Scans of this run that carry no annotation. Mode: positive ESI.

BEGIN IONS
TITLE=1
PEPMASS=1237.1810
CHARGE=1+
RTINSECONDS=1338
1221.0502 97
1205.0641 30
1204.0134 6
1203.0433 38
1201.9017 4
1189.1029 100
1188.2706 15
1131.2501 8
1130.4360 3
1115.0325 25
1101.1030 40
1100.0940 7
1027.1562 5
END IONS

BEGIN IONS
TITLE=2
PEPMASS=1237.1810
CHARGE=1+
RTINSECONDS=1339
1221.5836 3
1220.1128 94
1218.9205 13
1204.0430 56
1202.3322 26
1201.6788 21
1188.2032 100
1187.4799 18
1130.1364 10
1114.2120 21
1113.2487 4
1100.1179 45
1098.8906 7
1026.1580 8
1010.8435 4
END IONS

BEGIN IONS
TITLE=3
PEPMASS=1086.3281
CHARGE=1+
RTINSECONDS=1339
1070.1437 100
1054.1819 73
1005.8008 3
1002.5901 6
966.2065 5
END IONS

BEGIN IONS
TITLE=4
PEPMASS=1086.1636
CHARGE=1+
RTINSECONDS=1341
1070.2087 3
1069.2185 100
1068.5496 25
1053.1785 72
1052.3947 9
1000.8947 4
965.2925 8
END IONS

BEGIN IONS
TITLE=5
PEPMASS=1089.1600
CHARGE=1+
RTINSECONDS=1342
1072.1650 100
1071.0945 14
1056.0911 72
1030.4966 4
958.8148 3
END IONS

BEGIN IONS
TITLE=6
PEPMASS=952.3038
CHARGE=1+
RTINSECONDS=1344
903.3271 100
902.4346 12
681.2036 5
237.0904 13
END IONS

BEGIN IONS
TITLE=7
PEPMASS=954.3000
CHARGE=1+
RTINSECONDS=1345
311.0996 6
239.0773 20
238.0812 28
237.0806 100
223.0649 6
163.0614 4
END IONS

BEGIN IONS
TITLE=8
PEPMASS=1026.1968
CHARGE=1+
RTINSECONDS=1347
743.9808 25
729.9266 100
728.9256 60
655.9072 29
654.9056 23
595.9401 40
594.9399 40
535.9725 28
534.9724 33
461.9529 23
460.9540 31
400.9862 29
281.0526 21
239.0965 21
225.0442 22
221.0853 58
149.0456 94
147.0665 21
END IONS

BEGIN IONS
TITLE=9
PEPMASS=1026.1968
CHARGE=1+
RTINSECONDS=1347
1010.2167 24
1009.3746 10
994.1611 100
993.1740 28
906.1230 13
905.0915 4
END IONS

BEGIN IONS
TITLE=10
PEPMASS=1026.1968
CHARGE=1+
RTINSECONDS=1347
742.9788 24
728.9258 100
674.5236 15
668.9588 16
654.9066 31
608.9924 15
594.9399 48
534.9727 35
460.9536 30
400.9863 27
341.0195 13
299.0633 13
281.0526 19
239.0962 14
225.0440 18
221.0854 48
149.0456 67
147.0664 18
END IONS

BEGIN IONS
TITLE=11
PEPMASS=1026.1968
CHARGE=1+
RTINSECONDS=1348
1009.0844 26
993.1198 100
905.0875 14
772.5603 5
END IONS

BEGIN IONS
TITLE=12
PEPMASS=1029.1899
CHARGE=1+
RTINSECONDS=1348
745.9749 17
731.9238 79
730.9240 73
729.9236 32
656.9059 19
597.9361 27
596.9389 33
595.9388 23
536.9722 17
461.9540 18
400.9854 15
281.0522 16
239.0959 18
225.0429 16
222.0864 16
221.0851 56
149.0455 100
147.0665 25
END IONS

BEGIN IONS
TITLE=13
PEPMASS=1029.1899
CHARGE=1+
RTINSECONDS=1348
1012.2653 24
1011.4296 13
996.2294 100
995.2429 36
908.1998 11
907.2489 6
END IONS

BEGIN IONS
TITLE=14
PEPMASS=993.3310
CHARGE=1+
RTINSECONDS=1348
906.1519 100
905.2400 15
832.1926 21
831.1599 8
741.6049 4
END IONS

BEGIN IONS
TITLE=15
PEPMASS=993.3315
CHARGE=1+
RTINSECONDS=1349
742.9736 18
728.9249 100
668.9586 15
654.9071 42
608.9908 20
594.9399 48
534.9725 35
460.9545 38
400.9858 25
341.0197 13
299.0638 17
281.0526 17
239.0960 20
225.0435 20
221.0852 45
184.0739 14
149.0455 63
147.0665 17
END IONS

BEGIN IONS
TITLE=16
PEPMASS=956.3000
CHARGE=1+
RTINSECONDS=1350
313.0972 4
312.1011 3
311.0982 3
240.0779 9
239.0771 51
238.0810 43
237.0804 100
223.0652 4
163.0611 5
END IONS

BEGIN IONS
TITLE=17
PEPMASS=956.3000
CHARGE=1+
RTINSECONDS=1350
907.2890 100
906.6760 26
905.6575 5
239.0628 4
238.0659 3
237.0180 8
END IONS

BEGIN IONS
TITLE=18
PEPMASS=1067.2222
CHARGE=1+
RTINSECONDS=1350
1059.5587 67
1050.0310 43
1042.7301 38
1034.6206 37
1024.1968 56
1012.7896 35
980.1505 30
814.6481 93
787.7402 63
786.5959 100
785.4963 80
760.6794 67
756.6110 34
712.5042 44
682.9392 46
555.2643 37
503.7883 54
326.9236 35
END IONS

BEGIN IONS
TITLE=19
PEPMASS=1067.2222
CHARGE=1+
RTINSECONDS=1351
1048.9597 42
1031.7915 16
1030.6805 12
1023.8860 9
1009.2747 15
985.6301 10
982.9030 11
982.1815 30
813.5189 11
786.3084 42
785.4955 100
784.5563 34
770.6495 10
759.4532 61
641.1819 10
551.3384 10
418.3202 16
390.2103 12
END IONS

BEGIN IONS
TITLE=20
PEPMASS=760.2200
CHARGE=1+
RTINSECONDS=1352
417.0367 34
416.0396 33
415.0388 39
361.0278 26
360.0311 27
359.0305 46
355.0717 37
343.0178 32
342.0201 35
341.0194 60
300.0636 34
299.0632 74
283.0499 33
282.0530 46
281.0527 100
225.0441 35
221.0854 58
149.0456 87
END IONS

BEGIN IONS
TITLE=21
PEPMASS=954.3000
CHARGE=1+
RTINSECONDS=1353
311.0988 6
239.0770 22
238.0810 25
237.0804 100
223.0648 5
163.0612 4
END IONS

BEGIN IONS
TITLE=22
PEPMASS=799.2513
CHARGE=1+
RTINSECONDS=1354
781.8620 10
780.9688 18
774.2200 3
762.7764 4
755.7094 5
741.6249 4
740.9919 14
739.4628 82
667.4578 3
657.8024 8
616.7066 5
610.3242 5
570.5732 4
547.4672 10
539.3365 6
511.3289 3
367.2877 12
184.0611 100
END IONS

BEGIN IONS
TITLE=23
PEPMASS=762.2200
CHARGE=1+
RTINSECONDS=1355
418.0371 29
417.0365 47
361.0279 48
360.0312 30
357.0692 34
343.0172 60
342.0200 38
341.0192 34
301.0604 55
300.0633 42
299.0630 56
283.0497 73
282.0529 56
281.0525 71
225.0439 34
221.0853 52
151.0422 29
149.0456 100
END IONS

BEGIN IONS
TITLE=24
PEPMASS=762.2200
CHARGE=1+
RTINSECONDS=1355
507.0991 68
506.1229 91
505.1544 100
504.1544 43
503.1326 17
433.0842 23
432.0807 39
431.0906 56
430.1044 28
429.1150 17
357.0628 17
343.0069 15
301.0407 16
299.0356 14
284.0559 28
283.0434 79
282.0496 54
281.0722 67
END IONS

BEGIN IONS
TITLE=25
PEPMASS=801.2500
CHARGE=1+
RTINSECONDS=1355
782.6124 6
775.7158 14
765.8391 37
743.5004 9
741.6553 34
719.1914 27
651.4261 18
566.5388 14
564.5366 10
482.3299 11
455.3015 12
425.3007 9
403.3123 18
351.2019 11
347.3583 8
283.0291 10
185.0244 23
184.2194 100
END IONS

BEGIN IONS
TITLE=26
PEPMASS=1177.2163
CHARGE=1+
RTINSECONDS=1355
1161.3098 29
1160.5688 8
1145.1246 22
1143.2952 83
1142.5643 23
1129.8231 3
1129.0726 100
1071.3760 17
1070.5221 5
1057.3079 3
1055.3743 12
1041.1392 57
1039.9823 8
967.1278 9
953.2155 4
END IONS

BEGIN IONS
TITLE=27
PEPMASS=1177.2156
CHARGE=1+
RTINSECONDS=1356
1160.2366 17
1144.7007 5
1144.0143 21
1142.2327 100
1141.2858 18
1128.2335 91
1070.2747 7
1054.4185 9
1040.1667 60
1039.2222 12
966.2272 11
952.2239 8
END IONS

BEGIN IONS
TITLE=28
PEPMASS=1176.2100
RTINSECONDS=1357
1159.2581 23
1143.2333 17
1142.3798 4
1141.2731 100
1140.4443 19
1127.2163 63
1126.4780 12
1090.7811 4
1069.3104 9
1068.6942 4
1055.0784 3
1053.2255 9
1039.1064 63
965.1219 13
951.1416 9
END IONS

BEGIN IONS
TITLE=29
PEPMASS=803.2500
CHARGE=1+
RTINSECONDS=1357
794.6764 12
786.7411 4
785.7369 10
764.4541 4
760.6611 82
759.6338 100
715.0042 4
685.5639 6
679.7958 18
662.6190 18
661.6572 8
509.3394 4
492.4836 5
461.1392 6
403.2518 5
402.0634 8
185.1366 6
184.1108 45
END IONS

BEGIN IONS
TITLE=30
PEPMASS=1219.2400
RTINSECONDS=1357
1202.0231 3
1201.2112 5
1167.1018 4
1133.6974 5
773.1007 5
717.7656 3
593.3523 100
575.2917 7
573.2474 3
569.4916 10
513.2697 5
END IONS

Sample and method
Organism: Homo sapiens
Instrument: LTQ Velos ETD
Preparation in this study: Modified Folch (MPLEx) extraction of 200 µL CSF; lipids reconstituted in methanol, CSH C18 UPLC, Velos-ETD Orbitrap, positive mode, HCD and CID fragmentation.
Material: cerebrospinal fluid
Clinical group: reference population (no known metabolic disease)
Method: lipidomics LC-MS/MS positive mode
Title: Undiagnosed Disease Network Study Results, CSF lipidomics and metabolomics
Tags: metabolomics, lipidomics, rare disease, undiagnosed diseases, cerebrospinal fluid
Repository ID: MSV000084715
